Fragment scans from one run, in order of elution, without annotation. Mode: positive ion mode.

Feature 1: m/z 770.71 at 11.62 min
Mass	79.78	108.08	132.88	158.96	226.95	227.95	294.94	362.92	430.91	473.07	498.90	566.89	634.88	770.73
relative abundance	10	27	10	16	100	24	13	23	44	10	37	48	13	25

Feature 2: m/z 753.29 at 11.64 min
Mass	226.95	685.43	685.51	686.44	687.43	709.38	710.38	711.37	712.38	713.38	749.51	750.52	751.52	753.42
relative abundance	17	100	8	49	14	34	28	48	16	10	15	12	10	19

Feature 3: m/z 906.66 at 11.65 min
Mass	226.95	243.94	245.10	294.94	362.93	430.92	498.90	566.89	634.88	685.43	686.43	702.86	770.85	903.55
relative abundance	100	20	14	23	45	25	23	31	44	13	13	20	21	17

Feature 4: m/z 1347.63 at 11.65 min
Mass	226.95	238.46	294.95	310.10	362.92	430.91	566.89	676.90	685.09	685.43	686.44	687.44	726.47	1347.88
relative abundance	8	4	3	3	4	9	5	4	4	100	53	16	4	13

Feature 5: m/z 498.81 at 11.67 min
Mass	132.98	158.97	161.11	210.12	226.95	294.94	299.22	362.93	495.57	495.85	496.31	496.33	496.57	496.80
relative abundance	9	34	11	9	100	19	10	41	28	8	13	13	21	8

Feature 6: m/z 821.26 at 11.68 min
Mass	63.04	158.96	161.11	163.00	164.13	226.95	430.91	465.07	685.44	686.44	687.45	688.60	727.47	749.50
relative abundance	10	14	15	9	9	33	13	8	100	56	15	10	14	11

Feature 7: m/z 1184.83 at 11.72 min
Mass	226.95	227.95	362.93	421.05	520.54	522.60	523.60	523.65	524.61	624.86	651.86	676.75	1182.27	1185.04
relative abundance	30	8	7	6	7	100	47	9	12	7	6	7	6	19

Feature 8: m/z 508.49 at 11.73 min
Mass	49.91	226.95	227.98	240.20	256.26	270.99	271.32	371.16	440.16	475.30	506.33	506.53	508.14	508.58
relative abundance	5	4	5	4	4	5	4	8	5	4	5	4	4	100

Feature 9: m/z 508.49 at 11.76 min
Mass	135.01	199.11	226.94	270.32	311.14	381.33	412.20	437.22	439.15	440.15	447.30	505.54	506.54	508.58
relative abundance	4	3	3	4	3	5	4	3	5	4	3	4	13	100

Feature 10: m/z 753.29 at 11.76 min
Mass	90.98	266.87	440.06	685.43	686.44	709.38	710.38	711.38	712.38	713.39	749.50	750.53	751.53	753.41
relative abundance	11	10	10	55	37	100	55	79	26	12	18	10	16	21

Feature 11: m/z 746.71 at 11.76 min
Mass	158.97	226.95	270.00	270.10	362.93	597.69	693.35	709.38	709.50	710.39	711.39	743.82	744.82	746.84
relative abundance	11	19	11	11	13	10	10	100	11	38	20	13	15	56

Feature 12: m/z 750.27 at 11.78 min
Mass	158.96	226.95	362.92	447.90	634.86	685.43	709.38	710.38	711.38	712.38	746.84	747.85	750.40	750.50
relative abundance	9	19	10	9	8	19	100	38	52	20	28	36	9	12

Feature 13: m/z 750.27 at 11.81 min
Mass	128.07	226.95	362.92	685.44	693.34	709.38	710.38	711.37	712.38	713.39	746.84	747.85	750.51	750.55
relative abundance	8	22	8	12	9	100	63	33	48	8	26	19	23	9

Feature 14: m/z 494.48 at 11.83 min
Mass	158.97	226.95	242.28	270.31	270.98	362.93	364.31	425.14	455.34	469.81	492.51	494.46	494.57	494.73
relative abundance	3	12	3	3	2	6	2	2	2	2	2	3	100	2

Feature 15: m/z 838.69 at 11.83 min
Mass	158.96	223.30	226.95	227.95	362.93	430.91	431.92	498.90	566.89	567.89	634.88	702.86	838.58	838.77
relative abundance	12	9	100	12	20	13	9	19	42	10	14	42	8	12

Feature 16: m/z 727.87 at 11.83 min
Mass	110.38	226.95	362.92	439.15	488.92	592.81	685.44	686.44	687.44	689.44	703.45	704.45	727.50	728.01
relative abundance	2	4	2	2	2	2	100	43	10	2	2	2	19	20

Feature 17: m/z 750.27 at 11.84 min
Mass	226.95	337.06	430.91	685.43	693.36	709.38	710.38	711.38	712.38	713.39	746.85	747.59	747.84	750.51
relative abundance	60	11	15	18	16	100	77	60	36	14	51	11	29	12

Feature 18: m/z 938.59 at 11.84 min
Mass	158.97	223.11	226.95	275.02	313.17	362.93	430.91	498.90	566.88	617.96	634.89	873.34	936.61	936.89
relative abundance	14	12	100	9	9	31	26	10	12	11	15	9	11	11

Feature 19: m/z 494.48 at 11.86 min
Mass	156.50	195.10	200.03	226.95	270.32	294.94	357.15	362.93	362.97	431.66	466.15	491.54	494.41	494.57
relative abundance	2	2	2	13	3	3	4	3	2	2	2	2	3	100

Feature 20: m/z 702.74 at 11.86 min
Mass	52.72	139.84	156.95	158.96	226.95	227.95	292.53	294.94	362.93	430.92	431.92	498.90	566.90	699.49
relative abundance	7	8	7	30	73	8	7	10	42	100	14	23	33	13

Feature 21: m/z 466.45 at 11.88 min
Mass	114.31	124.06	133.11	226.95	242.28	243.29	243.95	278.18	381.38	413.42	464.29	464.52	466.33	466.53
relative abundance	7	3	3	6	4	3	5	3	3	3	3	4	6	100

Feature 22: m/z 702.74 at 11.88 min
Mass	90.98	146.61	147.04	158.96	226.95	241.77	361.24	362.93	430.92	498.90	566.89	636.91	698.99	699.49
relative abundance	10	9	8	36	94	10	9	24	100	33	22	8	18	11

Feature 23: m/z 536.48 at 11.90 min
Mass	186.47	242.25	270.32	274.81	282.31	284.29	333.02	363.80	414.91	430.91	503.82	533.58	534.57	536.58
relative abundance	3	4	3	4	6	12	3	3	3	4	4	7	5	100

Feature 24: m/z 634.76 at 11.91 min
Mass	90.97	158.96	159.97	226.95	227.95	294.94	362.92	363.94	430.92	490.55	498.90	499.89	536.57	566.91
relative abundance	12	32	7	100	7	13	47	7	53	7	7	11	10	10

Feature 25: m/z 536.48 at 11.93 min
Mass	226.95	265.99	270.32	284.29	285.30	349.16	469.23	479.58	492.55	493.57	533.57	534.56	536.48	536.58
relative abundance	7	3	4	12	4	3	3	4	6	3	7	5	4	100

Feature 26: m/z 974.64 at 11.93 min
Mass	158.96	226.95	294.94	362.93	430.91	449.91	466.53	467.54	566.89	702.85	770.85	771.86	838.84	906.83
relative abundance	16	100	17	56	30	10	11	10	24	14	31	12	28	15

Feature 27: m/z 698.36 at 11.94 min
Mass	151.73	158.96	226.95	265.97	362.92	363.94	380.98	430.91	498.90	566.89	680.62	681.62	696.62	698.48
relative abundance	7	17	100	8	9	8	9	43	18	47	13	10	14	31

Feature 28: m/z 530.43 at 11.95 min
Mass	146.12	158.96	183.92	226.95	227.95	255.07	362.93	381.30	430.92	452.77	460.19	528.55	530.38	530.53
relative abundance	4	8	4	34	5	4	4	4	4	4	3	9	10	100

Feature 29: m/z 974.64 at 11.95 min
Mass	226.95	227.95	362.93	430.91	466.53	467.54	498.90	566.90	634.87	702.86	736.84	770.85	838.84	839.84
relative abundance	100	7	34	16	7	11	8	9	9	19	7	21	13	8

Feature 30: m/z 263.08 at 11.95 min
Mass	63.27	101.72	114.34	134.10	157.14	219.85	242.87	261.02	261.13	261.33	263.13	263.16
relative abundance	11	9	8	10	11	7	5	8	100	12	96	26

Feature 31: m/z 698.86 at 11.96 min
Mass	158.97	226.95	227.95	294.94	311.29	319.26	362.93	430.91	498.90	566.89	634.88	698.49	698.63	698.99
relative abundance	26	100	15	17	7	7	8	50	24	24	14	22	8	14

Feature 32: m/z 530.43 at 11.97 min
Mass	158.97	163.00	218.92	226.92	226.95	227.96	353.18	362.93	393.99	430.92	499.31	528.37	528.55	530.53
relative abundance	4	3	3	3	22	3	3	5	3	4	3	3	6	100

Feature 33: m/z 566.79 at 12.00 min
Mass	158.96	226.95	284.29	294.94	362.93	362.98	363.93	430.91	431.92	498.90	564.38	564.61	566.58	566.62
relative abundance	20	100	5	32	89	4	8	66	7	7	6	18	6	10

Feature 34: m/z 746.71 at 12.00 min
Mass	158.96	185.12	200.95	226.95	336.93	404.92	447.90	472.92	614.87	709.38	710.39	711.39	744.82	746.84
relative abundance	15	12	11	19	15	11	15	13	11	100	25	19	26	50

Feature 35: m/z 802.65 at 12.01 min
Mass	81.07	140.11	158.96	226.95	227.96	329.24	362.93	430.92	466.32	498.90	498.94	566.90	568.92	653.38
relative abundance	11	12	31	100	11	12	17	28	11	30	15	12	11	12

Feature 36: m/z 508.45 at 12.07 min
Mass	102.09	111.13	256.26	257.27	270.32	284.29	285.30	298.31	371.16	439.14	465.52	505.54	506.54	508.55
relative abundance	1	1	11	4	2	6	3	2	2	1	1	1	2	100

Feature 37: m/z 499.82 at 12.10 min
Mass	90.98	132.16	158.97	226.95	227.03	227.96	277.14	294.94	362.93	430.91	496.58	496.83	497.56	497.83
relative abundance	5	5	21	100	4	7	5	10	21	5	11	5	4	4

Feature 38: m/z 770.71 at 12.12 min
Mass	158.96	226.95	263.13	362.93	430.91	431.92	498.90	566.89	634.87	635.88	702.87	767.52	770.74	770.84
relative abundance	34	100	10	36	52	6	46	36	30	11	20	8	15	8

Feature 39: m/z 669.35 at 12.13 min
Mass	158.97	159.97	226.95	294.94	311.30	362.93	430.92	462.86	498.90	666.79	667.14	669.47	669.62	669.67
relative abundance	21	10	100	15	14	29	22	14	11	10	10	12	11	10

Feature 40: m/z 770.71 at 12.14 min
Mass	158.96	226.95	227.95	235.13	263.13	362.93	430.91	498.90	499.92	566.89	634.88	702.84	768.74	770.74
relative abundance	21	100	9	8	16	35	32	60	9	32	25	8	10	24

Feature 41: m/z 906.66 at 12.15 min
Mass	158.97	226.95	294.94	362.93	430.91	461.25	498.91	566.89	634.87	702.86	770.85	903.57	904.56	906.58
relative abundance	29	100	11	44	24	10	15	24	36	21	18	17	12	12

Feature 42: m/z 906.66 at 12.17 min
Mass	158.97	226.95	294.96	362.92	430.92	498.90	520.24	566.89	634.88	702.87	770.85	771.85	838.82	904.58
relative abundance	17	100	11	39	39	39	12	24	33	28	20	11	10	14

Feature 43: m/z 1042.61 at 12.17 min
Mass	226.95	294.94	362.93	430.91	498.90	522.59	536.57	634.87	770.85	771.86	837.47	838.83	906.83	1039.76
relative abundance	100	15	48	43	21	20	19	22	18	17	18	23	36	16

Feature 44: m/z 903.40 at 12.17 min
Mass	118.24	158.96	226.95	362.93	430.91	498.90	520.25	566.89	583.25	634.88	702.86	770.85	838.85	903.56
relative abundance	7	14	100	31	9	15	10	13	8	21	19	26	8	17

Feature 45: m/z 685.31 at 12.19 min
Mass	158.96	226.95	294.96	362.93	424.78	514.86	532.17	547.09	634.88	650.43	683.43	683.68	685.44	685.66
relative abundance	1	5	1	1	1	1	1	1	1	1	2	2	100	1

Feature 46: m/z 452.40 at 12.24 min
Mass	199.09	228.96	240.97	242.30	249.92	256.26	257.27	275.34	372.17	434.95	449.27	449.35	452.31	452.48
relative abundance	6	6	6	7	6	14	6	6	6	6	6	6	11	100

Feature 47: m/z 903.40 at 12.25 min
Mass	158.97	226.95	362.93	430.91	452.48	453.48	498.91	566.89	634.88	702.86	770.85	837.48	838.85	903.54
relative abundance	25	100	52	22	22	11	20	28	37	37	31	18	12	14

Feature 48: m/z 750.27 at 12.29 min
Mass	226.95	362.93	685.43	693.35	694.36	695.36	709.38	710.38	711.38	712.38	713.39	746.84	747.85	750.41
relative abundance	6	3	2	5	2	3	100	49	55	17	5	3	5	3

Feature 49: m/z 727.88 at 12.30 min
Mass	226.95	277.17	362.93	462.53	469.42	577.58	666.45	685.43	685.55	686.44	687.45	688.44	725.68	727.50
relative abundance	14	7	9	5	5	5	5	100	5	47	7	6	8	14

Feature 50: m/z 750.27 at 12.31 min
Mass	226.96	653.32	693.34	694.36	695.35	709.38	710.38	711.38	712.38	713.39	746.84	747.85	750.40
relative abundance	2	1	4	1	2	100	40	51	23	4	3	3	2

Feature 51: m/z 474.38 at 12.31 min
Mass	202.95	226.95	276.13	278.60	336.93	376.24	420.87	445.78	454.41	461.35	471.33	472.49	474.31	474.47
relative abundance	10	8	9	8	8	8	10	11	9	7	8	15	9	100

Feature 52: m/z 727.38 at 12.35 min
Mass	226.95	227.96	362.93	430.91	498.90	595.37	685.44	686.44	687.44	688.24	688.44	708.75	725.03	727.50
relative abundance	7	4	6	6	7	4	100	50	20	5	7	4	4	6

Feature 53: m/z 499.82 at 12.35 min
Mass	57.46	83.52	156.95	158.97	226.95	227.96	230.94	294.94	316.88	362.93	430.92	431.93	436.17	496.83
relative abundance	6	6	7	37	100	10	6	11	6	28	9	6	6	7

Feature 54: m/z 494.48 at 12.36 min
Mass	55.24	158.96	226.95	227.04	227.96	254.28	256.27	270.32	385.19	416.12	454.47	463.79	494.57	494.64
relative abundance	3	5	14	3	3	3	3	3	3	3	3	3	100	5

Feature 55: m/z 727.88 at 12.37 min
Mass	226.95	266.96	303.03	352.90	405.80	420.88	483.31	531.26	685.43	686.44	687.43	694.45	726.37	727.50
relative abundance	8	5	5	5	5	5	4	5	100	20	14	5	6	12

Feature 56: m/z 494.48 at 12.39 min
Mass	158.97	226.95	266.53	270.32	294.95	315.47	331.54	362.93	373.20	468.86	492.50	494.39	494.56	494.65
relative abundance	3	16	3	5	6	4	3	4	3	3	6	3	100	4

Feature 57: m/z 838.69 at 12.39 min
Mass	158.96	226.95	227.95	294.94	362.93	430.91	498.90	566.89	581.23	634.88	702.86	770.86	798.33	800.31
relative abundance	12	100	12	13	23	25	16	26	10	18	27	10	11	11

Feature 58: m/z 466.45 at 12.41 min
Mass	138.13	214.26	226.95	242.29	270.32	279.30	295.03	381.18	388.23	430.91	430.96	463.67	466.54	466.82
relative abundance	2	2	6	2	2	2	2	2	3	4	3	3	100	2

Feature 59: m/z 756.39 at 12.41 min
Mass	226.95	362.93	430.91	655.32	710.39	711.38	711.50	712.38	713.39	714.39	752.41	753.41	754.41	756.53
relative abundance	4	2	2	1	4	100	2	87	28	4	4	5	2	4

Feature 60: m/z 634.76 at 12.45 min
Mass	158.97	226.95	227.96	294.94	332.21	362.93	363.93	364.93	430.92	431.92	498.91	566.89	634.43	634.88
relative abundance	25	100	5	14	4	96	12	5	81	11	21	17	8	5

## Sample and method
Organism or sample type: Cyanobacteria
Instrument: maXis
Preparation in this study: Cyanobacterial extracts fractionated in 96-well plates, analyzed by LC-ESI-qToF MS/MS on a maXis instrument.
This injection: method: LC-ESI-qToF MS/MS, maXis
Project: Cyanobacteria
MassIVE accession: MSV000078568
